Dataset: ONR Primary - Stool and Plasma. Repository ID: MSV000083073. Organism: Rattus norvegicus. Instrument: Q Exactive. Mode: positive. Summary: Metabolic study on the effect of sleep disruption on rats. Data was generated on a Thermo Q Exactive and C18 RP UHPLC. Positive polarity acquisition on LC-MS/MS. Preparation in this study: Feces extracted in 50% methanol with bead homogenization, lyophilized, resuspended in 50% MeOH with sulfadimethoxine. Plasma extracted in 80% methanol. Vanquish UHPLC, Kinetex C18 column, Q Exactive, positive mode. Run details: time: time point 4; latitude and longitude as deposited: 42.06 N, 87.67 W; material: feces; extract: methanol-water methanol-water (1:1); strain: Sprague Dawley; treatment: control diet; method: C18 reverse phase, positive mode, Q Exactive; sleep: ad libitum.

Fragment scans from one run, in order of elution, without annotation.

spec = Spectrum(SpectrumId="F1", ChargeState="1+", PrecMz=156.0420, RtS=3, mz=[51.0419, 51.9409, 72.9378, 74.0972, 90.9482, 96.9690, 108.9594, 113.9640, 114.9664, 130.0632, 131.9745, 132.9586, 156.0422], intensity=[20, 19, 245, 192, 86, 24, 27, 434, 27, 69, 231, 44, 999])

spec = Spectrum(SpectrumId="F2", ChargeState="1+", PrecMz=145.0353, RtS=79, mz=[56.9655, 72.0815, 84.9602, 97.0080, 102.9707, 104.0091, 120.9807, 121.9665, 122.0195, 123.0228, 135.0082, 145.0350], intensity=[13, 39, 120, 102, 34, 23, 21, 20, 999, 12, 13, 47])

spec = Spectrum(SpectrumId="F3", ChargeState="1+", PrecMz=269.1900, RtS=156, mz=[55.9904, 72.0811, 84.0814, 86.0970, 90.8920, 93.0710, 95.0856, 110.0718, 145.1009, 159.1170, 195.1172, 209.1326, 211.1465, 223.1478, 251.1796, 252.1606, 269.1898], intensity=[38, 41, 69, 70, 39, 48, 49, 66, 80, 83, 50, 115, 67, 57, 130, 52, 999])

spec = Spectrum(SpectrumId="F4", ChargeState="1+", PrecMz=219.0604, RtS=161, mz=[83.0865, 120.0812, 143.0824, 153.8294, 159.1171, 209.0771, 219.0606], intensity=[70, 192, 76, 71, 129, 166, 999])

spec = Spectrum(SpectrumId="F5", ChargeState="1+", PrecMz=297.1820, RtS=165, mz=[71.0500, 71.0863, 81.0707, 84.0812, 95.0611, 99.0808, 104.9774, 116.0370, 121.0403, 139.0503, 140.0537, 141.1281, 297.1818], intensity=[34, 50, 34, 37, 29, 33, 19, 27, 104, 999, 30, 38, 604])

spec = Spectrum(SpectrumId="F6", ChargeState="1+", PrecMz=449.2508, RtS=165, mz=[56.0811, 69.0219, 72.0816, 86.0970, 91.0837, 112.8476, 250.8423, 313.9168, 419.4716, 449.2530], intensity=[63, 74, 185, 290, 70, 77, 90, 86, 95, 999])

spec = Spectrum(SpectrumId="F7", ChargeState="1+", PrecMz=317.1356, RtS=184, mz=[70.0658, 81.0704, 86.0970, 95.0862, 129.1027, 147.1165, 202.1194, 270.2169, 271.2071, 273.2950, 299.2000, 317.1362], intensity=[36, 41, 36, 59, 32, 55, 101, 45, 33, 36, 114, 999])

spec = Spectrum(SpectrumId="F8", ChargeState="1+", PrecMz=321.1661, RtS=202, mz=[57.9295, 78.9781, 83.0860, 107.0859, 130.1094, 168.1021, 196.0963, 304.1582, 321.1673], intensity=[55, 62, 86, 71, 76, 101, 106, 107, 999])

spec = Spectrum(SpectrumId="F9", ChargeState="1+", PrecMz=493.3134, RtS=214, mz=[70.0658, 86.0972, 109.1021, 109.8656, 120.0811, 124.0953, 215.1465, 279.1712, 466.7023, 493.3156], intensity=[76, 83, 66, 52, 131, 52, 53, 64, 68, 999])

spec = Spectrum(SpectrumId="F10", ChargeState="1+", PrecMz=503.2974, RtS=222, mz=[53.9627, 55.0345, 86.0966, 91.9074, 202.2270, 325.2075, 432.6663, 485.2839, 503.2953], intensity=[16, 16, 24, 25, 24, 24, 26, 80, 999])

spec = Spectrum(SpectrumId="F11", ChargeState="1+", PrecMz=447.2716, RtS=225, mz=[81.0705, 86.0971, 95.0862, 105.0703, 107.0861, 109.1016, 119.0862, 121.1016, 123.1166, 133.1011, 145.1014, 147.1167, 159.1178, 173.0955, 175.1114, 185.1334, 197.1323, 275.1648, 393.2780, 411.2884, 429.3002, 447.2701], intensity=[121, 55, 98, 61, 80, 125, 72, 65, 54, 79, 76, 66, 91, 48, 58, 66, 51, 69, 65, 112, 156, 999])

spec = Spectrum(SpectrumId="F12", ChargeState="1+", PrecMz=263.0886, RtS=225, mz=[56.9656, 70.0658, 81.0706, 91.0548, 95.0864, 96.1316, 107.0864, 109.1013, 119.9211, 121.1012, 135.1170, 159.1162, 203.1070, 221.2169, 223.1172, 241.1275, 263.0891], intensity=[81, 83, 69, 51, 113, 53, 94, 81, 48, 79, 59, 54, 74, 58, 69, 117, 999])

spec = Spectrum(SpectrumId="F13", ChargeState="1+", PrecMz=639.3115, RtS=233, mz=[95.9667, 136.9913, 140.0682, 212.0654, 213.0689, 224.0657, 232.2111, 345.1548, 346.1604, 389.1445, 470.2379, 488.0605, 514.2285, 574.3211, 639.3111], intensity=[41, 54, 84, 469, 50, 728, 52, 999, 112, 489, 156, 78, 456, 58, 93])

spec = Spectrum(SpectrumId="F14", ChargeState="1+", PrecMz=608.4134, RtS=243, mz=[58.9334, 74.0973, 75.9416, 140.0683, 165.0835, 180.1021, 303.1700, 304.1769, 317.1505, 398.0139, 445.0296], intensity=[32, 68, 39, 999, 40, 637, 186, 52, 132, 48, 53])

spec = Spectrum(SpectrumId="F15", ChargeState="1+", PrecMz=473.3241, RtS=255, mz=[55.0552, 81.0704, 107.0859, 109.1019, 119.0856, 121.1018, 123.1176, 133.1014, 171.1158, 180.1023, 289.1796], intensity=[346, 999, 503, 854, 432, 869, 420, 732, 493, 678, 552])

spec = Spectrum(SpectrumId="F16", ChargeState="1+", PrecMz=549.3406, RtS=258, mz=[126.0917, 136.1762, 227.0417, 227.1545, 275.9033, 285.1609, 299.1755, 300.1831, 301.1873, 424.2599, 425.2682, 462.1167, 549.3397], intensity=[15, 12, 14, 32, 11, 24, 424, 999, 124, 90, 104, 14, 354])

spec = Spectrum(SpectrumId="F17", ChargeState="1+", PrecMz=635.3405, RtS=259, mz=[87.9797, 100.8638, 140.0684, 146.1183, 148.0733, 193.7809, 202.0839, 203.0908, 204.0629, 206.0795, 276.0243, 284.1836, 327.1678, 331.1625, 332.1660, 587.0139], intensity=[37, 32, 232, 44, 185, 50, 500, 57, 146, 175, 36, 41, 193, 999, 83, 46])

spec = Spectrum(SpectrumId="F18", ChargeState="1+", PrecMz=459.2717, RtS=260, mz=[69.0706, 81.0705, 93.0703, 95.0860, 105.0702, 107.0860, 109.1015, 119.0858, 121.1010, 123.1173, 131.0853, 133.1013, 135.0804, 135.1170, 145.1013, 159.1173, 169.1019, 171.1160, 185.1330, 199.1473, 405.2738, 459.2663], intensity=[137, 155, 76, 196, 93, 132, 190, 71, 84, 75, 73, 132, 72, 76, 68, 118, 93, 80, 79, 80, 84, 999])

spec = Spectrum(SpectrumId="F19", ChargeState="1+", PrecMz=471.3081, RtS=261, mz=[69.0706, 81.0705, 93.0703, 95.0860, 107.0861, 109.1016, 119.0861, 121.1012, 145.1005, 151.1117, 159.1173, 173.1342, 175.1116, 195.0199, 423.3856, 429.2643], intensity=[420, 686, 593, 558, 664, 999, 401, 622, 476, 368, 384, 359, 334, 338, 377, 685])

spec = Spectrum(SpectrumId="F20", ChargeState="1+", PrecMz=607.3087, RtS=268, mz=[140.0683, 148.0760, 166.0863, 180.1022, 221.1049, 232.9080, 246.0314, 273.1588, 291.1703, 301.1524, 401.2502], intensity=[784, 198, 999, 74, 55, 47, 57, 47, 283, 53, 56])

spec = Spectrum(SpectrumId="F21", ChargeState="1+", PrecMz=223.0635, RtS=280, mz=[73.0475, 81.0705, 91.0580, 93.0705, 119.0493, 121.1019, 125.1240, 125.8551, 136.9877, 162.0912, 163.1316, 207.0327, 209.0133, 223.0639], intensity=[38, 47, 69, 44, 39, 33, 35, 31, 34, 40, 34, 101, 44, 999])

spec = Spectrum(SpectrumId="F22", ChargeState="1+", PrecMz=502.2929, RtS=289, mz=[68.0561, 263.7321, 435.0857, 461.2239, 497.2435, 502.2952], intensity=[29, 36, 39, 62, 43, 999])

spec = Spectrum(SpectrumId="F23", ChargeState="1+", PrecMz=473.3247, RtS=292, mz=[51.0751, 81.0704, 95.0861, 105.0709, 107.0862, 109.1017, 119.0862, 121.1017, 123.1174, 133.1013, 140.1798, 147.1177, 185.1330, 187.8553, 289.6962, 314.2493, 375.2378, 469.7260, 473.3284], intensity=[47, 72, 131, 64, 64, 136, 64, 89, 66, 94, 63, 61, 60, 49, 50, 52, 66, 58, 999])

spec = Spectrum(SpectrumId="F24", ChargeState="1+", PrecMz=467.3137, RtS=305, mz=[69.0405, 70.0661, 81.0707, 90.8879, 119.0862, 138.1048, 160.1281, 239.9175, 351.9042], intensity=[525, 622, 999, 607, 779, 641, 603, 814, 676])

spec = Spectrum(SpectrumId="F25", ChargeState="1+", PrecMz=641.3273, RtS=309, mz=[148.0738, 162.0917, 180.1020, 202.0840, 212.0659, 213.0693, 224.0659, 225.0689, 315.1679, 316.1729, 337.1499, 338.1543, 349.1503, 350.1539, 355.1605, 420.8897, 641.3311], intensity=[11, 11, 14, 17, 330, 11, 999, 57, 180, 13, 637, 50, 102, 12, 34, 11, 19])

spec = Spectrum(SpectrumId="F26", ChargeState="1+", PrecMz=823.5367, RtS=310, mz=[81.0706, 357.2797, 413.2385, 431.2446, 449.2583, 450.2607, 568.2484, 749.0272], intensity=[105, 117, 163, 522, 999, 138, 65, 71])

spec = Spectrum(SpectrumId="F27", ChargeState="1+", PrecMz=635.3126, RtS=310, mz=[91.9079, 164.0470, 180.1020, 206.0496, 224.0595, 242.0702, 254.0703, 331.1339, 343.1389, 349.1437, 350.1471, 361.1435, 367.1542, 368.1549, 372.1601, 385.1441, 390.1710, 456.2170, 457.2202, 510.2282, 511.2309, 635.3126], intensity=[12, 16, 69, 23, 220, 98, 42, 132, 48, 999, 94, 45, 423, 40, 53, 79, 13, 108, 25, 151, 32, 26])

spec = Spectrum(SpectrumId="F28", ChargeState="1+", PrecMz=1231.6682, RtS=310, mz=[67.9412, 110.1504, 205.8560, 224.0591, 242.0706, 254.0681, 331.1334, 349.1436, 350.1470, 361.1438, 367.1540, 368.1555, 372.1589, 385.1439, 403.1523, 456.2170, 510.2266, 554.0179, 635.3103, 1038.2996, 1096.1863], intensity=[15, 20, 18, 98, 54, 26, 73, 999, 67, 51, 516, 32, 52, 131, 29, 93, 180, 20, 54, 21, 22])

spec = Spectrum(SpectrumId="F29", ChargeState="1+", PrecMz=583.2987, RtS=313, mz=[148.0732, 197.0784, 202.0841, 208.9504, 233.0898, 327.1676, 367.8215, 488.3914, 519.2562], intensity=[336, 45, 999, 46, 46, 187, 44, 54, 53])

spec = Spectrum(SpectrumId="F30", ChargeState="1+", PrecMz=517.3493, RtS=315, mz=[81.9531, 88.0305, 108.9914, 127.1411, 334.9039, 412.8782, 428.1003, 431.2467, 517.3475], intensity=[52, 51, 55, 54, 69, 64, 71, 98, 999])

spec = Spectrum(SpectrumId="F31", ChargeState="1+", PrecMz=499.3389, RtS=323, mz=[54.9981, 90.8625, 107.9672, 110.0205, 193.8009, 316.3103], intensity=[344, 381, 999, 345, 400, 424])

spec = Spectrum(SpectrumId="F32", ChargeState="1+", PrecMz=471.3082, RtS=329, mz=[80.9484, 95.0865, 105.0702, 107.0862, 109.1018, 121.1014, 149.0959, 179.8823, 339.0204, 365.0885, 399.7884, 404.3804, 423.4519, 435.2462, 465.2537], intensity=[414, 453, 482, 427, 611, 999, 478, 502, 462, 475, 550, 468, 462, 567, 629])

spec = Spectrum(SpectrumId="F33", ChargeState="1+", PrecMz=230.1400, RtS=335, mz=[54.0021, 135.0809, 148.0872, 151.9910, 187.1115, 230.1405], intensity=[55, 156, 135, 67, 128, 999])

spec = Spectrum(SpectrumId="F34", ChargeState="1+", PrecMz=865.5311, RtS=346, mz=[68.0748, 80.9485, 82.9456, 91.0692, 288.7632, 415.2802, 437.2647, 438.2597, 473.2408, 473.3232, 474.2434, 536.5663, 760.8223, 803.5945], intensity=[12, 999, 27, 12, 14, 16, 167, 21, 320, 94, 36, 13, 15, 15])

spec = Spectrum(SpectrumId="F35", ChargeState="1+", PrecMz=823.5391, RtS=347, mz=[84.9769, 105.1102, 197.2546, 394.3482, 413.2372, 431.2487, 432.2509, 447.2414, 448.2463, 449.2578, 450.2630, 467.2692], intensity=[29, 34, 41, 39, 479, 494, 53, 98, 143, 999, 79, 266])

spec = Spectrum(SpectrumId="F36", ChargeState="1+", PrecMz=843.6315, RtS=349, mz=[68.9470, 147.1161, 156.1089, 159.1167, 160.9164, 227.1814, 357.2802, 391.3311, 397.3107, 398.3140, 415.3210, 506.8759], intensity=[52, 75, 75, 77, 78, 88, 154, 100, 999, 122, 374, 70])

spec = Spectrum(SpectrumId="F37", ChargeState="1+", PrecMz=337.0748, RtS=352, mz=[82.9816, 87.9131, 93.0708, 98.9063, 211.1481, 291.0947, 319.2407, 337.0743], intensity=[56, 57, 58, 62, 73, 65, 110, 999])

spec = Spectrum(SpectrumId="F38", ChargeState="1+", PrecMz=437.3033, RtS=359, mz=[69.0710, 81.0703, 95.0858, 121.1022, 133.1009, 437.2993], intensity=[57, 97, 88, 100, 79, 999])

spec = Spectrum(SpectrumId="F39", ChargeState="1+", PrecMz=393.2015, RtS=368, mz=[50.1362, 54.7225, 69.2867, 103.3512, 175.6085, 229.1176, 393.2009], intensity=[69, 70, 55, 62, 86, 627, 999])

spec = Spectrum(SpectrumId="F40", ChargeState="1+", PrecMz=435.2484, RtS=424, mz=[111.0092, 111.9972, 165.0915, 271.1630, 299.1958, 372.6612, 435.2476], intensity=[52, 51, 124, 100, 181, 56, 999])

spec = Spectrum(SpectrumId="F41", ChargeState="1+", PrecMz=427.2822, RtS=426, mz=[69.0706, 81.0707, 83.0865, 95.0861, 105.0703, 107.0858, 109.1018, 119.0868, 149.0962, 165.0912, 202.2103, 205.1227, 307.1495, 427.2801], intensity=[91, 155, 56, 102, 41, 54, 112, 47, 144, 677, 46, 123, 52, 999])

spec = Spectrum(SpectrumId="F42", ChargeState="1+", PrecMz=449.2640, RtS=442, mz=[66.0369, 144.8570, 221.7422, 273.7287, 299.1948, 339.7086, 361.1772, 449.2628], intensity=[36, 52, 51, 49, 290, 47, 51, 999])

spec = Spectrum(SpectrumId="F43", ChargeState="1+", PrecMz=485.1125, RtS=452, mz=[62.9419, 89.1257, 91.0970, 136.1669, 170.9354, 320.0554, 354.8902, 485.1132], intensity=[15, 16, 15, 17, 21, 21, 21, 999])

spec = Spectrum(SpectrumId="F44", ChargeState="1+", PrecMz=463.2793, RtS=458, mz=[63.0654, 64.0685, 92.9411, 259.7727, 299.1951, 412.8200, 449.8525, 463.2799], intensity=[37, 37, 42, 43, 245, 47, 41, 999])

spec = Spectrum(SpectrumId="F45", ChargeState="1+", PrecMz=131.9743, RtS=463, mz=[62.9299, 72.9378, 78.9996, 86.0972, 87.0047, 88.0048, 89.0026, 90.9038, 91.0297, 91.0548, 97.0101, 98.0078, 99.0127, 105.0702, 106.0153, 111.0207, 113.9640, 115.9646, 116.9721, 117.9599, 121.9665, 131.9744], intensity=[85, 75, 40, 113, 116, 753, 389, 332, 41, 39, 999, 365, 40, 39, 48, 44, 89, 270, 67, 89, 105, 45])

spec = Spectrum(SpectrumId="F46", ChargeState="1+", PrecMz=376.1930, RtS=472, mz=[245.8981, 333.1504, 335.1673], intensity=[66, 204, 999])

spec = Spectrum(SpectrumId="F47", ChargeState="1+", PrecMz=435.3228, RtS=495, mz=[89.0587, 97.9431, 131.9207, 153.0547, 156.0186, 435.3239], intensity=[57, 59, 58, 108, 64, 999])

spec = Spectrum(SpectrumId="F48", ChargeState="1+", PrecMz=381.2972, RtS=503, mz=[84.0207, 85.8832, 236.1856, 266.8566, 295.2835, 381.2978], intensity=[46, 51, 63, 54, 64, 999])

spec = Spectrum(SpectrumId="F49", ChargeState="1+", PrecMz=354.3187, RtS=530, mz=[57.0707, 61.0114, 62.9904, 71.0862, 75.0268, 77.0062, 79.0218, 91.0580, 93.0372, 95.0163, 107.0527, 113.0270, 117.0732, 118.0320, 121.0679, 131.0887, 135.0833, 148.0188, 313.2935, 317.3791, 331.3034, 354.3182], intensity=[142, 167, 86, 211, 243, 89, 558, 196, 628, 999, 127, 79, 541, 89, 89, 448, 119, 76, 221, 84, 412, 99])

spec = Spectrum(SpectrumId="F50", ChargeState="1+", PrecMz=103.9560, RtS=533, mz=[58.0660, 62.9299], intensity=[298, 999])

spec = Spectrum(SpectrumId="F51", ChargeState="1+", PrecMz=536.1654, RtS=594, mz=[68.9090, 73.0477, 85.0348, 91.0580, 119.9250, 149.0456, 167.0555, 212.8898, 239.0959, 281.0530, 299.0622, 300.0622, 344.9763, 356.2133, 412.6653, 415.0365], intensity=[65, 156, 66, 208, 61, 171, 517, 70, 91, 100, 999, 106, 128, 69, 73, 111])

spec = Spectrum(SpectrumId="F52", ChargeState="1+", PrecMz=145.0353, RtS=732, mz=[56.9657, 62.9298, 78.9977, 84.9604, 97.0082, 102.9707, 103.9560, 104.0089, 120.9809, 121.9665, 122.0196, 123.0231, 140.0298, 145.0353], intensity=[12, 26, 13, 137, 86, 36, 15, 18, 19, 147, 999, 12, 15, 50])
